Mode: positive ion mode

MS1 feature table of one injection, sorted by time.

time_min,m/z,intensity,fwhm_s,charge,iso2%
9.83,944.888,6.4e0,5,-,-
9.83,165.986,8.1e0,3,-,-
9.84,1191.593,1.1e1,5,-,-
9.85,954.480,7.1e0,4,-,-
9.85,142.981,6.1e0,4,-,-
9.87,158.000,2.9e1,5,-,-
9.87,117.961,1.5e1,4,-,-
9.87,100.009,8.1e0,8,-,-
9.88,113.015,1.1e1,6,-,-
9.88,943.500,8.1e0,6,-,-
9.89,943.702,1.1e1,6,-,-
9.89,140.954,8.1e0,6,-,-
9.89,110.018,3.6e1,110,-,-
9.90,154.992,2.4e1,7,-,-
9.90,112.959,1.6e1,3,-,-
9.91,130.009,1.7e1,6,-,-
9.91,153.988,9.1e0,4,-,-
9.91,953.305,7.1e0,3,-,-
9.92,183.081,4.2e1,4,-,-
9.92,156.973,1.6e1,3,-,-
9.92,140.990,1.3e1,3,-,-
9.93,101.071,1.0e1,10,-,-
9.94,183.994,7.1e0,3,-,-
9.95,158.008,2.2e1,3,-,-
9.95,241.885,2.0e1,3,-,-
9.96,111.519,2.4e1,16,-,-
9.96,111.983,2.4e1,13,-,-
9.97,141.959,5.3e1,7,-,-
9.97,184.984,2.0e1,11,-,-
9.97,258.888,1.8e1,7,-,-
9.97,113.017,1.7e1,4,-,-
9.97,140.996,1.6e1,4,-,-
9.98,387.185,2.8e1,4,-,-
10.00,115.967,3.0e1,4,-,-
10.01,139.021,8.1e0,5,-,-
10.02,125.967,6.2e0,6,-,-
10.03,241.882,1.7e1,3,-,-
10.03,182.985,1.3e1,4,-,-
10.03,130.005,1.2e1,6,-,-
10.03,146.979,6.3e0,5,-,-
10.05,141.984,1.8e1,3,-,-
10.06,100.508,2.6e1,11,-,-
10.06,102.013,8.6e0,6,-,-
10.08,502.278,1.3e1,4,-,-
10.08,113.013,1.1e1,4,-,-
10.09,446.247,4.2e1,4,-,-
10.09,130.009,1.2e1,8,-,-
10.10,446.256,4.4e1,4,-,-
10.10,115.967,2.3e1,15,-,-
10.11,141.957,4.2e1,6,-,-
10.11,143.959,2.2e1,10,-,-
10.11,169.975,1.6e1,6,-,-
10.11,243.883,8.1e0,3,-,-
10.12,318.300,4.5e1,4,-,-
10.12,154.985,1.9e1,7,-,-
10.12,129.956,7.1e0,2,-,-
10.13,111.523,2.0e1,3,-,-
10.13,113.016,1.4e1,9,-,-
10.15,111.987,2.3e1,4,-,-
10.16,241.882,1.9e1,6,-,-
10.16,171.995,1.5e1,5,-,-
10.18,191.178,1.9e1,5,-,-
10.18,199.994,8.1e0,6,-,-
10.19,110.520,7.1e0,5,-,-
10.21,158.004,2.8e1,20,-,-
10.21,112.963,1.1e1,5,-,-
10.22,128.951,4.7e1,19,-,-
10.22,112.517,9.1e0,3,-,-
10.22,126.960,7.1e0,7,-,-
10.22,101.073,6.9e0,2,-,-
10.22,112.957,1.5e1,5,-,-
10.23,169.981,1.7e1,7,-,-
10.24,159.963,1.0e1,4,-,-
10.24,1032.545,9.1e0,5,-,-
10.24,111.119,8.1e0,4,-,-
10.26,139.988,3.4e1,26,-,-
10.26,111.985,2.5e1,4,-,-
10.27,130.969,4.3e1,9,-,-
10.28,360.314,4.9e1,5,-,-
10.28,135.114,3.1e1,5,-,-
10.29,337.234,4.7e1,7,-,-
10.29,390.329,2.7e1,2,-,-
10.29,182.985,2.4e1,3,-,-
10.30,111.521,1.9e1,4,-,-
10.32,366.648,3.0e1,5,-,-
10.32,615.299,2.9e1,5,-,-
10.32,722.443,2.1e1,3,-,-
10.32,616.288,1.5e1,3,-,-
10.32,279.232,1.5e1,5,-,-
10.32,633.298,1.2e1,3,-,-
10.32,479.303,1.1e1,4,-,-
10.33,569.237,4.7e1,4,1,-
10.33,262.226,3.2e1,4,-,-
10.33,781.291,1.5e1,4,-,-
10.33,244.209,1.2e1,3,-,-
10.33,732.277,4.8e1,5,-,-
10.33,568.229,2.9e1,4,-,-
10.33,285.119,2.3e1,5,-,-
10.33,813.168,9.1e0,4,-,-
10.34,184.984,2.3e1,6,-,-
